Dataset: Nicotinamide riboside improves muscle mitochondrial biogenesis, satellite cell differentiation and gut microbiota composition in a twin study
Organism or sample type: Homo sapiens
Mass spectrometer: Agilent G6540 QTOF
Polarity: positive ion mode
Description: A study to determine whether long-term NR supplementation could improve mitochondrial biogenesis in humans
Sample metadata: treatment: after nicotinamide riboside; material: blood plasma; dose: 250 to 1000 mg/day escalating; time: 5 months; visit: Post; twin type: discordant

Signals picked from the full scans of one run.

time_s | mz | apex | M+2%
543 | 675.676 | 5.3e2 | -
543 | 325.202 | 4.1e2 | -
544 | 193.142 | 6.3e2 | -
544 | 227.175 | 5.7e2 | -
544 | 212.144 | 5.0e2 | -
544 | 483.405 | 4.6e2 | -
544 | 211.086 | 4.3e2 | -
544 | 279.158 | 4.9e2 | -
544 | 255.943 | 3.9e2 | -
545 | 398.375 | 4.2e2 | -
546 | 168.122 | 7.1e2 | -
546 | 565.564 | 4.4e2 | -
546 | 316.320 | 5.6e2 | -
546 | 157.133 | 4.7e2 | -
547 | 158.154 | 1.1e3 | -
547 | 165.111 | 4.7e2 | -
548 | 272.233 | 4.5e2 | -
548 | 235.093 | 4.5e2 | -
548 | 244.191 | 9.3e2 | -
548 | 384.402 | 7.3e2 | -
548 | 322.284 | 5.3e2 | -
549 | 310.310 | 7.8e2 | -
549 | 336.323 | 7.0e2 | -
549 | 123.085 | 6.3e2 | -
550 | 537.535 | 7.5e2 | -
551 | 340.350 | 4.2e2 | -
551 | 136.112 | 8.2e2 | -
552 | 239.149 | 4.7e2 | -
552 | 275.936 | 4.1e2 | -
552 | 151.034 | 5.2e2 | -
552 | 212.145 | 4.8e2 | -
552 | 393.291 | 4.7e2 | -
554 | 284.296 | 5.1e2 | -
554 | 369.386 | 3.9e2 | -
555 | 211.002 | 4.2e2 | -
555 | 428.337 | 5.5e2 | -
555 | 273.255 | 4.0e2 | -
556 | 168.124 | 8.3e2 | -
556 | 378.318 | 4.2e2 | -
557 | 136.930 | 5.8e2 | -
557 | 226.159 | 5.1e2 | -
559 | 336.325 | 7.1e2 | -
559 | 614.480 | 4.2e2 | -
559 | 90.935 | 4.4e2 | -
560 | 229.200 | 7.0e2 | -
560 | 340.345 | 4.2e2 | -
561 | 235.094 | 6.4e2 | -
562 | 111.056 | 9.0e2 | -
562 | 143.117 | 5.2e2 | -
562 | 193.930 | 4.2e2 | -
563 | 227.173 | 8.1e2 | -
563 | 218.983 | 5.6e2 | -
563 | 512.416 | 5.5e2 | -
563 | 212.141 | 4.8e2 | -
563 | 273.253 | 3.9e2 | -
564 | 437.346 | 7.6e2 | -
564 | 199.138 | 5.8e2 | -
565 | 193.972 | 5.3e2 | -
565 | 226.158 | 5.3e2 | -
565 | 419.315 | 5.1e2 | -
566 | 147.055 | 3.9e2 | -
567 | 312.363 | 5.4e2 | -
567 | 322.285 | 5.1e2 | -
568 | 132.102 | 8.5e2 | -
568 | 279.159 | 7.1e2 | -
568 | 413.266 | 4.1e2 | -
569 | 199.129 | 6.8e2 | -
570 | 229.198 | 6.7e2 | -
570 | 195.185 | 4.5e2 | -
570 | 369.384 | 4.1e2 | -
571 | 393.291 | 5.6e2 | -
571 | 273.255 | 4.4e2 | -
572 | 193.142 | 9.5e2 | -
573 | 468.388 | 6.7e2 | -
573 | 124.039 | 5.9e2 | -
573 | 225.128 | 5.6e2 | -
573 | 452.392 | 5.0e2 | -
573 | 165.111 | 5.1e2 | -
574 | 336.326 | 8.5e2 | -
574 | 212.146 | 7.4e2 | -
574 | 279.164 | 5.8e2 | -
574 | 708.510 | 5.8e2 | -
574 | 325.200 | 4.4e2 | -
575 | 380.337 | 4.4e2 | -
576 | 225.132 | 7.8e2 | -
576 | 664.460 | 6.4e2 | -
576 | 157.170 | 4.0e2 | -
576 | 340.351 | 3.9e2 | -
577 | 584.477 | 4.5e2 | -
577 | 139.123 | 1.0e3 | -
577 | 393.292 | 4.5e2 | -
577 | 113.133 | 4.3e2 | -
578 | 237.232 | 8.6e2 | -
578 | 145.076 | 6.1e2 | -
578 | 136.931 | 3.9e2 | -
579 | 218.983 | 5.0e2 | -
579 | 161.071 | 4.6e2 | -
579 | 364.339 | 4.3e2 | -
580 | 482.408 | 6.9e2 | -
580 | 172.956 | 4.5e2 | -
581 | 526.431 | 7.8e2 | -
581 | 227.175 | 6.7e2 | -
581 | 239.150 | 3.8e2 | -
581 | 452.395 | 6.1e2 | -
582 | 325.200 | 5.6e2 | -
582 | 235.090 | 4.6e2 | -
582 | 372.348 | 3.9e2 | -
582 | 208.133 | 7.6e2 | -
582 | 199.128 | 5.1e2 | -
582 | 90.935 | 4.8e2 | -
583 | 226.180 | 4.6e2 | -
584 | 123.055 | 5.0e2 | -
584 | 199.143 | 4.8e2 | -
584 | 211.088 | 4.6e2 | -
585 | 143.118 | 5.3e2 | -
585 | 182.985 | 1.2e3 | -
585 | 251.185 | 4.6e2 | -
585 | 340.356 | 4.5e2 | -
585 | 150.112 | 4.5e2 | -
585 | 239.082 | 4.3e2 | -
585 | 439.382 | 4.2e2 | -
585 | 413.267 | 4.0e2 | -
585 | 113.132 | 4.0e2 | -
587 | 218.985 | 4.1e2 | -
587 | 512.419 | 4.1e2 | -
587 | 195.185 | 5.3e2 | -
588 | 112.039 | 5.5e2 | -
588 | 169.061 | 5.3e2 | -
588 | 565.565 | 4.4e2 | -
588 | 279.159 | 6.8e2 | -
590 | 526.438 | 4.2e2 | -
590 | 222.113 | 1.3e3 | -
590 | 422.326 | 4.1e2 | -
591 | 166.122 | 4.4e2 | -
592 | 103.050 | 7.7e2 | -
592 | 235.001 | 6.7e2 | -
592 | 114.092 | 4.3e2 | -
593 | 496.420 | 5.8e2 | -
593 | 664.461 | 5.6e2 | -
593 | 193.930 | 5.0e2 | -
593 | 196.150 | 4.4e2 | -
593 | 380.336 | 4.1e2 | -
594 | 309.228 | 4.8e2 | -
595 | 424.363 | 4.8e2 | -
595 | 123.055 | 4.3e2 | -
595 | 565.569 | 3.8e2 | -
595 | 229.200 | 7.0e2 | -
595 | 512.419 | 4.4e2 | -
596 | 526.428 | 6.9e2 | -
596 | 437.345 | 9.0e2 | -
596 | 145.076 | 6.7e2 | -
596 | 358.368 | 5.2e2 | -
596 | 428.338 | 4.0e2 | -
597 | 316.322 | 5.2e2 | -
597 | 322.287 | 5.1e2 | -
597 | 658.510 | 4.2e2 | -
598 | 112.039 | 7.7e2 | -
598 | 393.290 | 5.1e2 | -
598 | 419.314 | 3.9e2 | -
599 | 227.174 | 5.9e2 | -
599 | 395.170 | 3.9e2 | -
600 | 145.985 | 7.4e2 | -
600 | 251.186 | 6.9e2 | -
600 | 123.082 | 5.8e2 | -
600 | 182.136 | 4.0e2 | -
601 | 537.534 | 7.4e2 | -
601 | 129.102 | 5.9e2 | -
601 | 675.673 | 5.4e2 | -
601 | 256.175 | 4.3e2 | -
601 | 179.127 | 4.0e2 | -
602 | 428.339 | 5.8e2 | -
603 | 143.117 | 7.4e2 | -
603 | 195.185 | 6.0e2 | -
604 | 392.288 | 2.0e3 | -
604 | 408.366 | 6.3e2 | -
605 | 350.328 | 6.8e2 | -
606 | 276.196 | 9.4e2 | -
606 | 208.132 | 7.0e2 | -
606 | 239.150 | 6.6e2 | -
606 | 225.130 | 6.5e2 | -
607 | 309.229 | 5.1e2 | -
607 | 157.170 | 4.5e2 | -
607 | 395.168 | 4.4e2 | -
607 | 312.362 | 6.5e2 | -
608 | 196.125 | 4.9e2 | -
608 | 123.088 | 4.0e2 | -
609 | 251.185 | 9.1e2 | -
609 | 110.059 | 5.6e2 | -
609 | 185.127 | 4.3e2 | -
609 | 152.118 | 1.1e3 | -
609 | 336.325 | 6.8e2 | -
609 | 273.253 | 4.6e2 | -
610 | 708.506 | 5.5e2 | -
610 | 452.393 | 4.7e2 | -
610 | 424.360 | 4.0e2 | -
610 | 152.099 | 4.0e2 | -
610 | 316.320 | 3.8e2 | -
610 | 111.055 | 4.8e2 | -
610 | 243.287 | 4.4e2 | -
610 | 166.121 | 4.3e2 | -
610 | 413.265 | 4.0e2 | -
611 | 193.929 | 4.7e2 | -
611 | 614.482 | 4.5e2 | -
612 | 199.130 | 6.5e2 | -
612 | 145.985 | 5.6e2 | -
612 | 239.080 | 5.4e2 | -
612 | 179.127 | 4.8e2 | -
612 | 240.178 | 4.4e2 | -
612 | 284.293 | 4.0e2 | -
612 | 288.291 | 9.3e2 | -
614 | 143.117 | 5.9e2 | -
614 | 350.321 | 4.6e2 | -
614 | 468.389 | 4.5e2 | -
614 | 540.444 | 3.9e2 | -
615 | 256.174 | 5.6e2 | -
615 | 512.414 | 4.6e2 | -
615 | 115.087 | 4.4e2 | -
615 | 496.421 | 4.0e2 | -
616 | 251.149 | 4.0e2 | -
617 | 419.312 | 5.0e2 | -
617 | 366.373 | 4.2e2 | -
617 | 109.076 | 1.7e3 | -
618 | 429.403 | 4.0e2 | -
618 | 340.349 | 6.8e2 | -
618 | 210.156 | 4.2e2 | -
619 | 437.346 | 9.5e2 | -
619 | 141.959 | 9.0e2 | -
619 | 227.175 | 5.7e2 | -
619 | 526.430 | 5.7e2 | -
619 | 90.935 | 5.5e2 | -
620 | 225.131 | 6.8e2 | -
620 | 358.368 | 6.5e2 | -
620 | 336.326 | 5.6e2 | -
620 | 199.130 | 4.8e2 | -
621 | 196.154 | 5.7e2 | -
621 | 279.158 | 6.1e2 | -
621 | 556.442 | 4.2e2 | -
622 | 251.187 | 8.2e2 | -
623 | 288.289 | 9.3e2 | -
623 | 424.361 | 4.8e2 | -
623 | 214.179 | 4.2e2 | -
624 | 193.143 | 1.3e3 | -
624 | 384.348 | 8.2e2 | -
624 | 152.100 | 7.0e2 | -
624 | 322.287 | 4.8e2 | -
624 | 229.198 | 4.6e2 | -
624 | 709.516 | 4.1e2 | -
625 | 123.084 | 8.4e2 | -
625 | 384.402 | 7.1e2 | -
625 | 256.177 | 6.3e2 | -
625 | 419.315 | 4.4e2 | -
625 | 132.102 | 1.0e3 | -
625 | 214.252 | 4.8e2 | -
625 | 146.079 | 4.3e2 | -
625 | 272.235 | 4.0e2 | -
626 | 199.130 | 5.6e2 | -
626 | 89.059 | 4.2e2 | -
626 | 223.154 | 1.2e3 | -
626 | 196.127 | 6.5e2 | -
626 | 325.201 | 6.1e2 | -
626 | 565.563 | 4.5e2 | -
626 | 240.181 | 4.1e2 | -
627 | 62.929 | 3.9e2 | -
627 | 239.083 | 3.9e2 | -
628 | 350.327 | 6.7e2 | -
628 | 438.378 | 6.5e2 | -
628 | 145.076 | 5.4e2 | -
628 | 218.985 | 4.5e2 | -
628 | 227.175 | 4.4e2 | -
629 | 182.137 | 4.8e2 | -
629 | 279.162 | 5.6e2 | -
629 | 177.958 | 4.0e2 | -
630 | 195.185 | 5.8e2 | -
631 | 435.322 | 1.2e3 | -
631 | 393.290 | 4.6e2 | -
631 | 196.124 | 5.0e2 | -
631 | 273.255 | 5.0e2 | -
632 | 155.082 | 4.4e2 | -
632 | 336.327 | 1.1e3 | -
632 | 212.148 | 1.0e3 | -
632 | 279.158 | 6.8e2 | -
632 | 316.321 | 5.2e2 | -
632 | 281.199 | 5.1e2 | -
632 | 240.181 | 4.5e2 | -
632 | 197.130 | 4.5e2 | -
632 | 124.039 | 4.0e2 | -
634 | 208.134 | 8.4e2 | -
634 | 150.113 | 7.9e2 | -
634 | 256.175 | 6.5e2 | -
634 | 438.382 | 4.8e2 | -
634 | 185.129 | 4.1e2 | -
635 | 251.186 | 1.2e3 | -
635 | 235.131 | 4.0e2 | -
636 | 309.227 | 9.8e2 | -
636 | 276.197 | 8.0e2 | -
636 | 179.127 | 6.1e2 | -
637 | 149.024 | 1.3e3 | -
637 | 238.172 | 3.9e2 | -
637 | 196.153 | 7.6e2 | -
637 | 129.102 | 5.9e2 | -
638 | 168.123 | 2.1e3 | -
638 | 281.195 | 6.5e2 | -
638 | 325.201 | 3.8e2 | -
639 | 239.149 | 1.2e3 | -
639 | 209.138 | 9.5e2 | -
639 | 104.071 | 8.8e2 | -
640 | 295.212 | 1.4e3 | -
640 | 369.385 | 5.3e2 | -
640 | 153.102 | 4.4e2 | -
640 | 384.405 | 7.9e2 | -
640 | 582.594 | 5.3e2 | -
640 | 139.046 | 4.2e2 | -
641 | 237.170 | 1.4e3 | -
641 | 538.539 | 1.1e3 | -
641 | 112.039 | 6.0e2 | -
641 | 243.288 | 4.9e2 | -
642 | 708.510 | 2.3e3 | 16
642 | 394.165 | 1.2e3 | -
642 | 172.956 | 6.0e2 | -
642 | 351.326 | 4.4e2 | -
642 | 166.120 | 4.4e2 | -
642 | 707.494 | 7.8e2 | -
643 | 565.566 | 2.3e3 | -
643 | 251.153 | 3.9e2 | -
643 | 165.112 | 1.1e3 | -
643 | 123.055 | 6.8e2 | -
643 | 780.635 | 6.4e2 | -
643 | 103.050 | 5.1e2 | -
644 | 593.599 | 6.4e2 | -
644 | 522.597 | 6.2e2 | -
644 | 714.587 | 5.2e2 | -
645 | 89.060 | 5.0e2 | -
645 | 225.128 | 4.1e2 | -
645 | 742.619 | 3.9e2 | -
646 | 229.198 | 7.0e2 | -
646 | 196.127 | 6.1e2 | -
646 | 550.626 | 5.1e2 | -
646 | 395.165 | 4.5e2 | -
646 | 285.297 | 4.5e2 | -
646 | 365.346 | 4.4e2 | -
646 | 381.343 | 4.0e2 | -
647 | 391.344 | 4.6e2 | -
647 | 235.000 | 5.9e2 | -
648 | 243.285 | 4.2e2 | -
648 | 812.698 | 3.8e2 | -
648 | 89.060 | 6.5e2 | -
649 | 124.039 | 4.2e2 | -
650 | 216.195 | 4.6e2 | -
650 | 199.130 | 3.8e2 | -
651 | 684.604 | 5.5e2 | -
651 | 469.395 | 5.2e2 | -
651 | 701.629 | 4.5e2 | -
651 | 898.777 | 3.9e2 | -
651 | 808.740 | 3.8e2 | -
651 | 297.245 | 3.8e2 | -
651 | 683.603 | 6.6e2 | -
652 | 527.437 | 7.6e2 | -
652 | 824.767 | 4.2e2 | -
652 | 782.723 | 3.8e2 | -
653 | 700.627 | 8.4e2 | -
653 | 768.707 | 5.1e2 | -
653 | 794.723 | 4.1e2 | -
653 | 822.748 | 3.8e2 | -
653 | 809.746 | 3.8e2 | -
653 | 848.772 | 5.6e2 | 48
653 | 114.091 | 4.4e2 | -
654 | 224.127 | 1.1e3 | -
654 | 822.756 | 4.3e2 | -
654 | 557.446 | 6.9e2 | -
654 | 823.754 | 5.2e2 | -
654 | 796.742 | 4.0e2 | -
654 | 711.213 | 3.8e2 | -
655 | 226.180 | 1.0e3 | -
655 | 319.284 | 4.5e2 | -
656 | 876.801 | 5.0e2 | -
656 | 182.984 | 4.9e2 | -
656 | 294.206 | 4.1e2 | -
656 | 902.819 | 5.8e2 | -
656 | 279.157 | 5.6e2 | -
656 | 256.176 | 5.1e2 | -
658 | 114.055 | 5.6e2 | -
658 | 125.090 | 5.5e2 | -
658 | 245.191 | 3.9e2 | -
659 | 239.082 | 9.3e2 | -
659 | 364.308 | 6.4e2 | -
659 | 410.345 | 4.8e2 | -
659 | 300.207 | 4.3e2 | -
659 | 341.359 | 3.9e2 | -
659 | 372.273 | 6.7e2 | -
659 | 277.199 | 6.2e2 | -
660 | 352.320 | 6.1e2 | -
661 | 325.201 | 6.0e2 | -
661 | 585.472 | 4.4e2 | -
661 | 365.345 | 6.5e2 | -
661 | 429.340 | 5.3e2 | -
661 | 183.103 | 4.0e2 | -
662 | 309.299 | 7.1e2 | -
662 | 227.174 | 7.9e2 | -
662 | 226.123 | 7.0e2 | -
662 | 300.202 | 6.8e2 | -
